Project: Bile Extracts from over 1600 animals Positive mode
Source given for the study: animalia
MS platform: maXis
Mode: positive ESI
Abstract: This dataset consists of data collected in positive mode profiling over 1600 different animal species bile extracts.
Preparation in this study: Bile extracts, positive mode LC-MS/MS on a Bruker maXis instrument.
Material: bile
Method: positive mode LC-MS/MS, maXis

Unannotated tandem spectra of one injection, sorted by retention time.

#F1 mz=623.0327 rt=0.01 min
 m/z (Th)   rel_int
-------------------
  125.991       593
  287.946       568
  289.943       859
  291.940       549
  331.954      1329
  351.956       957
  393.971      2300
  413.976      1475
  415.972      1468
  455.987      2244
  457.984       631
  475.993      2403
  477.990      4169
  478.984       539
  540.005      9999
  541.012      1139
  558.016      3478
  623.033      9145

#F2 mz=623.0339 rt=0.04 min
 m/z (Th)   rel_int
-------------------
  125.991       567
  289.942       847
  290.929       559
  331.954      1480
  351.958       936
  353.954       669
  393.970      2506
  413.974      1771
  415.974      1744
  455.987      2280
  457.982       649
  475.995      2867
  477.989      4098
  478.986       574
  540.007      9999
  541.006      1340
  558.017      3380
  623.033      9776

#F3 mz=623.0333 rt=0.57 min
 m/z (Th)   rel_int
-------------------
  168.003       471
  287.950       592
  289.942       602
  329.953       519
  331.950      1505
  351.961       951
  393.968      2192
  395.971       516
  413.979      1186
  415.976      1150
  455.985      1705
  457.983       825
  475.994      2117
  477.986      3645
  540.003      9274
  541.010      1427
  558.014      3201
  623.032      9999

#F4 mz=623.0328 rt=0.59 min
 m/z (Th)   rel_int
-------------------
  204.977       792
  289.940       567
  311.953       576
  331.955      1549
  351.959      1056
  393.967      1993
  413.976      1796
  415.972      1605
  455.987      1968
  457.977      1014
  475.994      2211
  476.994       504
  477.989      3891
  540.005      9999
  541.003       999
  558.016      3542
  559.013       643
  623.032      8910

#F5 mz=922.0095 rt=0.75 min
 m/z (Th)   rel_int
-------------------
  104.104       286
  146.054       229
  159.013       206
  166.092       221
  227.081       240
  250.052       221
  253.109       195
  253.895       223
  279.126       283
  301.109       271
  378.826       198
  417.054       198
  421.234       277
  525.220       204
  704.248       223
  790.000       373
  818.288       206
  922.020      9999

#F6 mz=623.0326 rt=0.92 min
 m/z (Th)   rel_int
-------------------
  287.947       471
  289.940       778
  290.929       462
  331.953      1041
  351.961      1018
  353.949       475
  393.971      2504
  395.962       538
  413.977      1997
  415.973      1507
  455.985      2183
  457.986       602
  475.995      2659
  477.989      4357
  540.006      9865
  541.007      1587
  558.018      3836
  623.030      9999

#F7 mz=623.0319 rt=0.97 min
 m/z (Th)   rel_int
-------------------
  289.944       556
  329.954       558
  331.953      1255
  351.965       604
  353.953       657
  393.970      1927
  395.968       529
  413.975      1916
  415.973      1435
  455.987      1699
  475.996      2034
  477.928       552
  477.989      3662
  478.995       695
  540.006      9999
  541.009      1326
  558.017      3144
  623.031      9383

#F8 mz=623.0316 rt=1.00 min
 m/z (Th)   rel_int
-------------------
  289.942       600
  290.928       513
  331.954       925
  351.959      1164
  353.953       579
  373.962       661
  393.970      2392
  395.965       481
  413.974      1551
  415.973      1478
  455.988      1876
  457.983       532
  475.992      2774
  477.986      3819
  540.006      9999
  541.009      1287
  558.017      3389
  623.031      9768

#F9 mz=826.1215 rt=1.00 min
 m/z (Th)   rel_int
-------------------
  188.071      5537
  189.074       858
  205.096      1593
  622.029      9999
  623.035      1285
  624.030       319

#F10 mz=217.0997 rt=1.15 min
 m/z (Th)   rel_int
-------------------
  100.041       613
  100.994       399
  110.066       381
  117.070       395
  128.052       409
  130.068       790
  143.072      1463
  144.081      9999
  145.085      1366
  146.053       441
  154.083       580
  171.094       594
  172.096       817
  176.066       395
  181.036       427
  187.078       413
  208.044       381
  215.122       474

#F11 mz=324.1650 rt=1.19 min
 m/z (Th)   rel_int
-------------------
  100.038       664
  110.070      1081
  123.042      1803
  130.054       964
  132.046       879
  139.042      1113
  150.053      1783
  152.064      1218
  153.069       820
  156.065       703
  168.067      1608
  186.077      9999
  187.080       950
  195.081       735
  204.086      4648
  222.096      1699
  246.098       905
  272.007       664

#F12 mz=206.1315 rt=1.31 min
 m/z (Th)   rel_int
-------------------
  103.053       666
  117.055      1559
  118.064      2470
  120.083       640
  130.067       685
  133.071       692
  143.072      1371
  144.080      1863
  145.075      1598
  146.061      3867
  147.069       712
  159.094      1242
  160.117      2096
  161.119       692
  187.079       640
  187.123      9999
  188.071      1474
  188.116      1849

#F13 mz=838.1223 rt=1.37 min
 m/z (Th)   rel_int
-------------------
  144.080      2844
  145.082       526
  217.096      3132
  218.094       915
  621.886       484
  622.029      9999
  622.980       472
  623.029      1243

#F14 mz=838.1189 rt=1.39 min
 m/z (Th)   rel_int
-------------------
  144.081      4231
  145.088       514
  171.085       304
  217.097      3530
  218.097      1046
  540.007       551
  622.027      9999
  623.025      1484
  624.029       335

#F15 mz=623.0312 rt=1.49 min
 m/z (Th)   rel_int
-------------------
  287.946       511
  289.942       548
  331.952      1222
  351.961      1026
  353.951       544
  393.972      2070
  395.967       516
  413.976      1371
  415.972      1384
  455.988      2211
  457.981       575
  475.993      2213
  477.989      3999
  540.006      9999
  541.010      1337
  558.019      3321
  559.022       491
  623.031      9036

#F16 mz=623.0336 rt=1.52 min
 m/z (Th)   rel_int
-------------------
  125.991       547
  287.947       570
  289.942       789
  291.939       507
  329.958       497
  331.955      1702
  351.960       928
  393.970      2431
  413.976      1591
  415.973      1469
  455.986      1899
  457.987       844
  475.993      2036
  477.990      3689
  540.007      9999
  541.009      1333
  558.018      3408
  623.031      8839

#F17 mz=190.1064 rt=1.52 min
 m/z (Th)   rel_int
-------------------
  104.056       561
  115.043       688
  116.044       530
  118.086       616
  134.068       822
  142.002       537
  144.046      1455
  144.094      1044
  146.060       878
  147.084       585
  149.079       530
  162.015       537
  162.056      9999
  162.967       585
  163.060       870
  171.066       537
  175.036       648
  185.013       577

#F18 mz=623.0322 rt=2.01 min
 m/z (Th)   rel_int
-------------------
  289.941       969
  290.929       661
  329.960       568
  331.952      1237
  351.961       845
  393.971      2590
  395.966       591
  413.979      1487
  415.973      1647
  455.989      2104
  457.981       649
  475.994      2459
  477.989      4028
  478.987       597
  540.007      9999
  541.009      1321
  558.018      3816
  623.032      9036

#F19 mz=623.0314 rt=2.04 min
 m/z (Th)   rel_int
-------------------
  269.937       534
  289.943       809
  290.922       541
  331.954      1237
  351.957       880
  393.970      2546
  395.965       460
  413.978      1357
  415.971      1375
  455.987      2107
  457.989       676
  475.994      2424
  477.989      3824
  478.989       492
  540.006      9999
  541.009      1320
  558.018      3366
  623.032      9051

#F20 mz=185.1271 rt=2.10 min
 m/z (Th)   rel_int
-------------------
  103.051      1756
  112.104      1822
  118.061      8242
  122.984      1622
  130.053      1911
  131.984      2422
  136.954      2111
  141.068      2445
  144.054      1488
  147.125      1577
  155.071      1756
  157.073      9999
  166.077      1555
  170.088      1756

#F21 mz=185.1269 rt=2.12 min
 m/z (Th)   rel_int
-------------------
  103.053      3252
  111.054      2331
  112.111      1917
  115.060      1447
  116.975      1447
  117.062      2068
  118.068      4247
  125.024      1278
  144.073      3326
  148.982      1880
  155.965      1259
  157.075      9999
  158.077      2087
  170.078      1973

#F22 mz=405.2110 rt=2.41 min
 m/z (Th)   rel_int
-------------------
  110.070      1075
  120.083      1521
  124.048       702
  129.102      9999
  130.103       995
  132.071       782
  136.075      1112
  166.088       806
  222.113      1795
  223.111      2267
  238.115       831
  240.128      1991
  241.088       727
  258.121       629
  268.148       867
  271.216       971
  369.191       629
  387.193       611

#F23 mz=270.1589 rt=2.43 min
 m/z (Th)   rel_int
-------------------
  138.055       163
  142.063        99
  150.058       138
  177.067       132
  183.071       102
  185.104       250
  207.103       103
  214.098       103
  215.108       109
  226.094       165
  228.115       153
  229.114       159
  251.129       136
  252.112        99
  254.125       139
  255.124       168
  268.148      1063
  270.159      9999

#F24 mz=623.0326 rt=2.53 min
 m/z (Th)   rel_int
-------------------
  125.991       642
  289.944      1123
  331.955      1504
  351.960      1199
  353.956       594
  393.970      2410
  395.966       685
  413.981      1748
  415.972      1333
  455.987      2388
  457.984       727
  475.993      2693
  477.989      4307
  478.984       574
  540.007      9999
  541.006      1170
  558.016      3705
  623.032      9381

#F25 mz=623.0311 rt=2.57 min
 m/z (Th)   rel_int
-------------------
  287.950       513
  289.945       661
  291.938       478
  331.953      1072
  349.963       572
  351.959       926
  393.969      2520
  413.973      1477
  415.968      1425
  455.989      2331
  457.984       655
  475.995      2100
  477.990      3847
  478.989       566
  540.006      9999
  541.010      1443
  558.017      3684
  623.030      9696

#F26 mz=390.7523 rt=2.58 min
 m/z (Th)   rel_int
-------------------
  115.089       724
  136.074      1087
  147.109       759
  169.133      2406
  185.164      3828
  197.129      1410
  198.119      1594
  213.158      1221
  226.118      5410
  227.122       898
  240.130       639
  249.156       966
  257.161      1710
  258.145      2444
  275.170      1871
  337.182      1515
  372.221      9999
  373.219      1146

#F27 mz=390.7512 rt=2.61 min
 m/z (Th)   rel_int
-------------------
  115.087      1393
  129.100      1094
  136.075      1719
  169.133      3237
  185.164      6840
  197.129      1677
  198.123      2500
  213.159       956
  226.120      7612
  227.121      1225
  240.133       682
  257.159      2467
  258.146      3195
  275.170      2108
  337.187      1688
  355.203       638
  372.225      9999
  373.224      2081

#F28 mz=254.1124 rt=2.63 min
 m/z (Th)   rel_int
-------------------
  121.065      1025
  122.083       459
  137.105      2483
  155.083       473
  182.083       589
  182.107       727
  193.055       495
  193.086       785
  194.103       624
  200.095       468
  207.146       566
  208.112      9999
  209.115      1280
  210.123       584
  226.123       575
  241.072       624
  241.109       994
  242.099       464

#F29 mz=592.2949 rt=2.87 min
 m/z (Th)   rel_int
-------------------
  120.080       997
  181.099       427
  199.111       340
  201.122      2027
  209.092       456
  217.133      9999
  218.137      1249
  227.097       356
  229.092       588
  229.119      1556
  245.128      4616
  246.131       875
  249.125      1369
  267.135      2949
  268.136       660
  346.174      1747
  364.186      5356
  365.187       764

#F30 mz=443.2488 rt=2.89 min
 m/z (Th)   rel_int
-------------------
  116.070      3952
  130.078       541
  157.128       561
  183.113      1239
  187.106      1629
  199.106       616
  200.101      1012
  201.123      5659
  202.127       876
  211.142       441
  215.116       655
  215.140      1897
  227.105      1173
  229.117      9999
  230.122      1127
  244.162      1398
  340.188       435
  428.217       532
